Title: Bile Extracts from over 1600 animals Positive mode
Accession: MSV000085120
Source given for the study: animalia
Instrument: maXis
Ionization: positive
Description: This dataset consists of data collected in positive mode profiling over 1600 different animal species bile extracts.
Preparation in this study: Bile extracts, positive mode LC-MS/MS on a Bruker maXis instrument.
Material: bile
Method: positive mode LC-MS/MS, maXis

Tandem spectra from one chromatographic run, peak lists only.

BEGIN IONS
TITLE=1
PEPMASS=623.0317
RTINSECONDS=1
269.934 5
289.942 7
290.929 4
291.938 5
331.954 12
351.959 7
353.957 5
393.970 24
413.976 16
415.970 14
455.988 20
457.981 5
475.994 24
477.988 42
478.988 6
540.006 100
541.009 12
558.017 33
559.022 5
623.029 100
END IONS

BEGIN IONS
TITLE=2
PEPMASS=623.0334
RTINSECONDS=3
125.992 5
287.946 5
289.943 6
290.929 4
291.940 4
329.959 4
331.953 15
351.958 7
352.942 5
353.958 6
393.970 24
395.967 5
413.977 16
415.971 12
455.988 19
457.980 6
475.993 25
477.989 43
478.980 5
540.007 97
541.010 14
558.017 32
623.030 100
END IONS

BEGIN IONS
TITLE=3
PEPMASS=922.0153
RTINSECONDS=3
245.083 3
427.655 3
558.986 2
624.964 3
644.023 3
789.984 3
922.016 100
END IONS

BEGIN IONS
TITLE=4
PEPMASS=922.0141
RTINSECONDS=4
790.003 4
922.017 100
END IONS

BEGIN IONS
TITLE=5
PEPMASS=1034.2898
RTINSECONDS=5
301.142 13
413.262 100
414.265 43
415.279 6
644.007 4
END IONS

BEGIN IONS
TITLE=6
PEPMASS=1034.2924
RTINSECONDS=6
301.141 12
413.160 8
413.265 100
414.269 36
415.270 9
644.009 5
END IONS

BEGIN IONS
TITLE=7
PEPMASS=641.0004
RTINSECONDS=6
328.878 29
435.867 30
602.017 100
603.001 33
622.053 29
END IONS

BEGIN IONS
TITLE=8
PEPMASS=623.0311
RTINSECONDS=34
125.992 6
289.944 8
290.926 4
291.937 4
329.963 5
331.952 15
333.951 4
351.961 11
353.953 6
373.967 4
393.969 24
413.975 15
414.969 4
415.971 16
455.989 21
457.988 5
475.994 24
477.991 42
478.986 6
540.007 100
541.007 10
558.016 35
623.033 90
END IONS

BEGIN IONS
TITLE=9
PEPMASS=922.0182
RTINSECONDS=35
198.970 7
216.052 5
245.062 5
262.016 6
405.006 4
525.159 4
789.984 4
809.326 4
922.014 100
END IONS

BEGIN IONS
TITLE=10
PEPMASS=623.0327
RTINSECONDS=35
204.973 4
287.947 6
289.946 9
290.925 6
291.937 4
311.948 5
331.953 14
333.947 4
351.962 11
353.952 5
354.944 4
393.969 25
395.967 4
413.974 13
415.974 12
455.989 25
457.980 8
475.993 25
477.988 40
478.989 5
493.999 4
540.005 100
541.007 14
558.015 36
559.018 5
623.032 86
END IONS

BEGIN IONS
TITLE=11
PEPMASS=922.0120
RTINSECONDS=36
220.990 5
658.015 6
922.023 100
END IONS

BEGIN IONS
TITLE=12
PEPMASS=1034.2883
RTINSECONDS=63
140.068 5
167.034 5
189.021 8
246.980 4
272.126 5
301.143 15
310.064 5
413.164 5
413.268 100
414.265 24
415.263 5
END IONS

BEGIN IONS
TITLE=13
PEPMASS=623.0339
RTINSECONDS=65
125.989 6
245.938 5
269.937 6
287.945 6
289.943 10
291.941 5
329.956 5
331.953 14
333.952 4
349.964 5
351.958 10
353.956 6
373.963 4
393.970 29
395.965 5
413.974 17
415.971 12
455.987 21
457.986 7
475.993 29
477.987 44
478.988 6
540.006 100
541.013 11
558.016 38
559.030 5
623.032 93
END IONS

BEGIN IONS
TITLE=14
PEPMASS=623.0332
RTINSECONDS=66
269.941 4
287.951 5
289.942 7
290.925 5
291.941 5
329.958 5
331.952 15
351.960 10
353.957 7
373.960 5
393.971 25
395.959 4
413.979 17
415.971 15
455.985 20
457.987 7
475.993 27
477.990 39
478.991 5
540.005 100
541.011 14
558.017 33
623.030 98
END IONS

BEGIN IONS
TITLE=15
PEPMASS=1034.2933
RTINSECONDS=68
244.015 5
301.141 8
317.030 5
413.149 7
413.265 100
414.223 11
414.268 32
659.903 5
959.872 8
END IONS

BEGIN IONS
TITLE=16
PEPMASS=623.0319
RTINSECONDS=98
204.975 4
248.980 4
269.934 4
289.942 7
290.931 4
311.950 5
331.951 12
333.947 5
351.958 10
353.959 5
373.970 5
393.971 25
395.963 5
413.977 15
414.967 5
415.973 16
455.987 21
457.983 7
475.994 27
477.989 43
478.980 5
540.006 100
541.011 14
558.018 33
623.032 94
END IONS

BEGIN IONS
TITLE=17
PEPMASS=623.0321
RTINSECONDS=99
125.991 6
269.934 4
287.949 6
289.938 7
290.925 4
291.934 5
311.949 5
331.955 15
333.948 6
351.958 9
353.959 4
373.965 5
393.971 24
395.962 5
413.977 13
415.975 18
455.986 23
457.986 6
475.993 23
477.989 43
478.985 6
540.006 100
541.007 13
558.017 34
559.021 4
623.033 98
END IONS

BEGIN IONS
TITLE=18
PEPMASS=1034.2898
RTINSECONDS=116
158.959 4
268.044 6
301.143 5
413.097 4
413.262 100
414.222 11
414.270 29
415.267 7
END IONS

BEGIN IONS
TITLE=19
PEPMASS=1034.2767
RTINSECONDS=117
268.070 5
301.146 7
321.165 4
413.148 9
413.174 11
413.264 100
414.269 28
415.275 6
508.246 4
590.796 4
644.003 7
END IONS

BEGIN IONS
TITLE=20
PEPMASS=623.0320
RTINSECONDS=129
287.949 6
289.942 7
311.954 4
329.959 5
331.955 11
351.960 10
353.951 5
393.970 21
395.969 5
413.979 15
415.973 16
455.986 20
457.984 6
475.990 23
477.991 40
478.984 5
540.006 100
541.009 13
558.019 31
559.017 4
623.031 86
END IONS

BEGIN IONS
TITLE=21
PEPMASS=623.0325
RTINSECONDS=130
125.992 6
269.939 5
287.950 6
289.946 9
290.923 6
291.940 4
309.949 4
331.953 15
351.959 9
353.954 5
373.965 4
393.971 23
395.969 5
413.975 18
415.974 16
455.986 23
457.985 7
475.994 28
477.990 41
478.984 7
540.005 100
541.006 11
558.017 33
559.019 5
623.032 96
END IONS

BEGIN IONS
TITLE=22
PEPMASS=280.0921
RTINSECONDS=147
105.046 6
108.000 6
108.043 53
109.041 6
110.055 8
112.083 5
118.079 7
122.068 9
123.074 7
124.087 85
125.081 9
156.013 65
157.080 5
158.003 11
171.147 5
175.029 6
180.104 6
185.989 9
186.033 17
197.096 6
204.013 18
204.042 100
205.044 20
206.034 8
213.112 24
214.110 8
225.036 5
233.132 6
236.115 6
280.091 5
END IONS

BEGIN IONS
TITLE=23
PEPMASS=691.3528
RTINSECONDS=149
189.012 5
213.157 4
300.972 6
301.073 100
301.145 14
302.061 10
302.089 8
303.067 5
304.269 5
413.264 55
414.275 8
511.210 4
562.979 4
605.201 4
622.039 10
END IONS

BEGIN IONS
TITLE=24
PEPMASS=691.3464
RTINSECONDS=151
301.070 100
301.136 6
302.073 18
303.062 4
413.268 34
414.274 5
END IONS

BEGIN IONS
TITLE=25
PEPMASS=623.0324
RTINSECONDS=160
204.975 4
287.949 7
289.945 7
291.939 4
329.957 7
331.953 14
333.949 5
351.958 9
373.967 6
393.969 21
395.964 5
413.976 15
415.969 11
455.988 19
457.982 6
475.994 19
477.987 39
478.990 6
540.005 100
541.009 14
558.018 38
623.033 89
END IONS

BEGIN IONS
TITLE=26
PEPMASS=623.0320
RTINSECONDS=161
125.991 4
269.939 4
287.948 6
289.945 8
290.929 4
331.954 13
349.965 4
351.957 9
353.955 6
373.965 5
393.972 25
395.962 6
413.974 14
415.973 15
455.990 24
457.985 10
475.992 20
477.991 40
478.977 4
540.005 100
541.011 13
558.018 38
559.021 5
623.031 97
END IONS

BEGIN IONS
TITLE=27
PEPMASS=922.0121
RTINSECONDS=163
149.015 3
231.047 2
279.095 4
301.073 29
302.047 2
321.913 2
373.069 2
621.048 3
790.001 7
790.832 2
919.421 4
922.018 100
END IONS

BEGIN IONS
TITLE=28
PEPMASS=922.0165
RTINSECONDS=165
156.122 3
226.093 4
278.057 3
299.037 4
301.026 5
301.072 25
301.133 3
384.152 3
565.853 4
677.986 4
789.887 3
790.169 4
922.008 100
END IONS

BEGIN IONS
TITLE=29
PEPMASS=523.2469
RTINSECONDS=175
102.058 4
149.025 7
187.104 7
197.134 5
213.078 7
237.017 5
237.124 5
268.058 5
298.980 4
301.059 6
322.115 4
334.222 8
336.221 7
339.191 4
352.209 14
354.117 6
354.175 12
354.244 100
355.184 7
355.246 28
356.252 7
380.200 8
397.219 6
398.229 21
399.230 5
465.182 4
507.257 11
516.190 4
523.248 51
END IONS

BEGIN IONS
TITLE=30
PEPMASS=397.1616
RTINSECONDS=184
110.074 13
112.091 5
115.090 5
123.124 6
129.105 11
131.091 6
132.104 7
137.046 8
140.083 9
142.077 7
143.116 6
166.087 6
184.015 5
184.081 6
193.081 9
199.072 7
199.107 5
200.105 9
200.166 5
201.121 8
209.106 6
222.075 6
222.101 6
229.162 7
248.132 8
257.238 6
268.112 5
271.108 6
295.036 5
313.176 6
318.139 7
326.655 5
337.189 6
345.173 7
361.182 13
397.159 100
END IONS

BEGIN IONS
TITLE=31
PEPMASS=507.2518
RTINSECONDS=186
102.055 20
110.074 9
135.121 11
140.075 6
152.083 6
159.076 8
162.069 6
167.039 6
198.120 6
200.142 9
217.138 6
223.164 16
226.114 6
249.148 9
257.170 6
293.161 6
307.076 6
320.240 8
321.167 6
321.185 9
333.197 7
336.233 11
338.196 7
338.245 100
339.223 10
339.254 30
340.240 6
349.194 6
349.226 6
372.146 6
382.235 14
420.128 6
433.221 6
447.063 6
489.220 7
507.254 48
END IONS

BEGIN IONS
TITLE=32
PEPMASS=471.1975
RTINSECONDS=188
116.063 5
120.081 6
129.104 4
130.067 3
130.105 3
155.078 3
166.095 3
167.086 3
170.997 3
175.112 3
184.042 3
185.167 3
197.067 3
198.128 3
207.109 3
213.071 4
215.140 3
217.101 4
219.113 3
223.119 3
226.118 3
229.120 3
233.146 3
238.121 3
320.159 4
327.080 3
327.121 3
331.203 3
339.147 4
359.164 3
362.115 3
376.194 4
413.188 3
413.252 3
435.227 11
471.193 100
END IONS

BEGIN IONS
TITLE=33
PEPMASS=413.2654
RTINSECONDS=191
96.043 6
100.109 9
112.044 7
120.080 12
130.110 6
139.076 8
141.053 6
161.044 6
178.087 7
181.060 6
183.130 8
184.076 12
188.093 6
189.019 10
191.093 8
192.052 7
198.111 6
208.012 7
213.075 8
217.127 7
219.142 6
224.151 9
234.135 100
235.115 11
235.140 16
239.109 7
239.196 6
266.153 10
280.134 53
295.102 10
301.125 8
303.162 9
326.194 6
338.147 9
398.202 8
413.270 21
END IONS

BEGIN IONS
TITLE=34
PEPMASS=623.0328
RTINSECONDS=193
125.991 5
269.937 7
287.949 6
289.944 8
290.928 5
329.958 5
331.955 13
333.951 4
351.962 10
352.946 5
353.955 6
393.969 23
395.973 4
413.979 18
415.973 15
455.986 18
457.982 8
475.995 24
477.989 42
478.988 5
540.006 100
541.008 14
558.019 31
623.032 77
END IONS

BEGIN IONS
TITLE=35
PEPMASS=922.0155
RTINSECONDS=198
187.093 3
249.136 3
263.141 4
287.113 3
348.070 3
375.139 3
652.245 3
659.371 4
711.222 4
789.976 3
922.012 100
END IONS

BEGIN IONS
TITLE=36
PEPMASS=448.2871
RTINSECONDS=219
173.131 5
211.147 5
215.139 100
216.146 15
239.132 4
253.166 18
270.195 7
398.249 4
427.277 6
438.228 6
END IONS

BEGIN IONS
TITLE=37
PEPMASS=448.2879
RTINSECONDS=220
120.062 5
120.076 5
144.103 4
169.138 5
183.141 5
186.081 5
197.131 5
201.070 4
209.146 4
215.090 6
215.139 100
216.143 13
253.168 18
254.171 6
353.153 4
438.240 6
END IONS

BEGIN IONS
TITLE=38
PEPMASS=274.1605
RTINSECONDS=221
95.088 14
96.061 12
104.108 64
105.110 18
122.053 11
124.995 18
126.017 21
138.073 9
142.085 9
154.139 10
173.062 9
179.134 27
184.074 100
185.035 10
185.078 22
192.132 14
195.146 10
202.106 9
210.175 11
220.159 23
222.943 9
231.001 13
248.160 9
262.211 18
271.171 14
272.186 12
END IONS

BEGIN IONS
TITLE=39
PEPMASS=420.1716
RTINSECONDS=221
95.086 5
104.088 10
104.101 15
111.047 4
121.066 5
124.997 12
125.997 4
126.021 8
128.062 4
144.083 5
150.089 4
158.057 5
161.074 6
162.060 4
166.059 4
175.125 5
184.072 100
185.072 13
205.140 5
208.091 5
223.162 4
235.062 7
235.102 6
253.189 6
256.101 5
260.050 4
261.146 6
290.008 5
291.978 4
308.024 5
339.215 5
369.206 5
376.230 5
384.096 5
402.106 6
418.166 8
END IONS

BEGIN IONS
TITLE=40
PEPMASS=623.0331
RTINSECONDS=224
204.971 4
269.935 4
287.951 7
289.942 6
291.938 7
309.953 5
329.952 5
331.952 12
333.950 6
351.959 9
353.949 5
393.970 25
395.968 5
413.978 15
415.971 16
455.987 20
457.985 8
475.996 28
477.989 47
478.987 5
540.007 100
541.012 15
558.017 34
559.020 5
623.031 93
END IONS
